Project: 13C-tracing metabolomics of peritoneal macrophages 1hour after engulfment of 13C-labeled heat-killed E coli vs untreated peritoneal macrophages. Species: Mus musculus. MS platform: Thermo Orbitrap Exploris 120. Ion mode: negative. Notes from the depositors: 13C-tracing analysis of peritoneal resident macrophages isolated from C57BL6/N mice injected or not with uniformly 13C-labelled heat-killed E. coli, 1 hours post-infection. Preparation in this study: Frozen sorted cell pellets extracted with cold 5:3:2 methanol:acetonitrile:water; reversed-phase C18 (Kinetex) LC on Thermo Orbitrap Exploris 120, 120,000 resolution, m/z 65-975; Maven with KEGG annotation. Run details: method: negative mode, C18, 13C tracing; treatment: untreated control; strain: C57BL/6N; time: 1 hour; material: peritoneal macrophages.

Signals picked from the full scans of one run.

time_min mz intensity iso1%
0.55 346.993 1.8e5 -
0.55 478.088 1.7e5 -
0.55 286.843 1.6e5 -
0.55 330.870 1.4e5 -
0.55 526.824 1.4e5 -
0.55 224.843 1.4e5 -
0.55 110.985 1.4e5 -
0.55 428.847 1.3e5 -
0.55 624.801 1.2e5 -
0.55 149.056 1.2e5 -
0.55 333.059 1.1e5 -
0.55 199.001 9.7e4 -
0.55 261.098 9.4e4 -
0.55 250.860 9.1e4 -
0.55 251.989 8.8e4 -
0.55 322.071 8.6e4 -
0.55 266.005 8.4e4 -
0.56 233.078 9.4e5 10
0.56 174.829 8.6e5 -
0.56 197.895 7.7e5 14
0.56 216.928 6.7e5 -
0.56 158.925 5.6e5 -
0.56 185.013 5.6e5 -
0.56 314.905 5.6e5 -
0.56 244.023 5.4e5 -
0.56 171.006 5.3e5 -
0.56 178.894 4.7e5 -
0.56 188.866 4.3e5 -
0.56 138.980 4.3e5 -
0.56 245.043 4.2e5 -
0.56 282.963 4.1e5 -
0.56 219.087 4.1e5 -
0.56 322.045 3.6e5 -
0.56 193.035 3.4e5 -
0.56 267.072 3.4e5 -
0.56 72.993 3.3e5 -
0.56 445.053 3.0e5 -
0.56 231.087 2.9e5 -
0.56 159.066 2.8e5 -
0.56 178.940 2.7e5 -
0.56 156.925 2.6e5 -
0.56 178.884 2.6e5 -
0.56 326.989 2.5e5 -
0.56 364.945 2.3e5 -
0.56 189.863 2.2e5 -
0.56 144.870 2.1e5 -
0.56 230.007 2.1e5 -
0.56 233.007 2.0e5 -
0.56 187.061 1.8e5 -
0.56 102.056 1.8e5 -
0.56 205.072 1.8e5 -
0.56 201.077 1.7e5 -
0.56 151.063 1.7e5 -
0.56 225.062 1.5e5 -
0.56 253.050 1.5e5 -
0.56 611.145 1.5e5 -
0.56 342.060 1.4e5 -
0.56 360.070 1.4e5 -
0.56 131.035 1.3e5 -
0.56 268.983 1.3e5 -
0.56 270.867 1.1e5 -
0.56 243.087 9.8e4 -
0.56 179.892 8.9e4 -
0.56 80.917 8.8e5 -
0.56 308.099 8.0e5 -
0.56 165.040 7.6e5 -
0.56 154.928 7.3e5 -
0.56 164.840 6.8e5 -
0.56 390.900 6.2e5 -
0.56 92.928 5.9e5 -
0.56 421.006 4.8e5 23
0.56 203.067 4.6e5 -
0.56 152.002 4.4e5 -
0.56 105.019 4.3e5 -
0.56 412.882 4.3e5 -
0.56 94.925 3.9e5 -
0.56 288.778 3.9e5 -
0.56 341.999 2.9e5 -
0.56 166.835 2.9e5 -
0.56 212.023 2.8e5 -
0.56 254.913 2.8e5 -
0.56 198.918 2.5e5 -
0.56 166.837 2.3e5 -
0.56 572.080 2.1e5 -
0.56 146.867 2.0e5 -
0.56 236.957 1.9e5 -
0.56 287.841 1.9e5 -
0.56 149.046 1.8e5 -
0.56 379.972 1.7e5 -
0.56 290.088 1.6e5 -
0.56 169.834 1.5e5 -
0.56 351.977 1.4e5 -
0.56 331.055 1.3e5 -
0.56 102.020 1.3e5 -
0.56 257.103 1.2e5 -
0.56 217.083 1.2e5 -
0.56 162.839 1.1e5 -
0.56 103.004 1.1e5 -
0.56 420.021 1.0e5 -
0.56 215.056 9.5e4 -
0.56 245.067 9.3e4 -
0.56 188.056 9.1e4 -
0.56 434.864 8.9e4 -
0.56 152.887 8.8e4 -
0.56 148.864 8.3e4 -
0.56 162.842 9.0e5 -
0.56 347.040 8.3e5 -
0.56 287.052 7.7e5 -
0.56 122.976 6.5e5 -
0.56 362.051 5.6e5 -
0.56 112.955 5.6e5 -
0.56 226.012 5.2e5 -
0.56 167.834 4.6e5 -
0.56 115.004 4.4e5 -
0.56 225.841 3.7e5 -
0.56 179.056 3.4e5 -
0.56 243.968 3.4e5 -
0.56 124.991 2.9e5 -
0.56 140.986 2.8e5 -
0.56 286.969 2.3e5 -
0.56 167.837 2.3e5 -
0.56 164.838 2.2e5 -
0.56 137.987 2.1e5 -
0.56 119.035 2.0e5 -
0.56 173.057 1.9e5 -
0.56 154.975 1.9e5 -
0.56 95.952 1.8e5 -
0.56 445.016 1.7e5 -
0.56 227.838 1.6e5 -
0.56 163.025 1.6e5 -
0.56 425.081 1.5e5 -
0.56 226.839 1.5e5 -
0.56 477.949 1.3e5 -
0.56 211.001 1.3e5 -
0.56 187.042 1.3e5 -
0.56 539.949 1.2e5 -
0.56 189.077 1.1e5 -
0.56 290.775 1.0e5 -
0.56 294.928 9.9e4 -
0.56 289.838 9.5e4 -
0.56 289.093 9.2e4 -
0.56 186.887 8.5e4 -
0.56 94.981 8.3e4 -
0.57 189.040 7.4e5 -
0.57 87.009 6.8e5 -
0.57 352.082 4.3e5 -
0.57 302.055 2.9e5 -
0.57 157.062 2.8e5 -
0.57 203.092 2.7e5 -
0.57 307.074 1.8e5 -
0.57 226.996 1.8e5 -
0.57 158.952 1.7e5 -
0.57 320.056 1.7e5 -
0.57 111.020 1.5e5 -
0.57 203.056 1.4e5 -
0.57 328.059 1.4e5 -
0.57 217.072 1.2e5 -
0.57 116.035 1.0e5 -
0.57 144.030 1.0e5 -
0.57 138.971 9.9e4 -
0.57 159.030 8.2e4 -
0.57 257.007 8.1e4 -
0.57 153.869 6.1e5 -
0.57 110.976 4.2e5 -
0.57 141.017 3.4e5 -
0.57 183.016 2.8e5 -
0.57 126.905 2.3e5 -
0.57 247.093 2.0e5 -
0.57 150.890 1.6e5 -
0.57 155.002 1.5e5 -
0.57 426.035 1.3e5 -
0.57 502.031 1.2e5 -
0.57 99.926 1.2e5 -
0.57 272.089 1.1e5 -
0.57 259.971 8.8e4 -
0.58 155.866 4.6e5 -
0.58 137.892 4.5e5 -
0.58 168.043 4.3e5 -
0.58 218.035 2.7e5 -
0.58 280.036 2.3e5 -
0.58 168.014 1.3e5 -
0.58 138.890 9.9e4 -
0.58 167.021 6.0e5 -
0.58 237.989 3.2e5 -
0.58 304.061 3.1e5 -
0.58 304.034 2.1e5 -
0.58 263.995 1.2e5 -
0.58 267.066 1.0e5 -
0.59 210.931 1.7e5 -
0.59 321.966 1.3e5 -
0.59 383.966 1.2e5 -
0.59 196.028 9.2e4 -
0.59 402.038 8.7e4 -
0.59 165.019 4.7e5 -
0.59 211.929 1.8e5 -
0.59 197.808 1.5e5 -
0.59 205.083 8.4e4 -
0.60 217.003 6.7e5 8
0.60 312.823 3.7e5 -
0.60 214.049 3.3e5 -
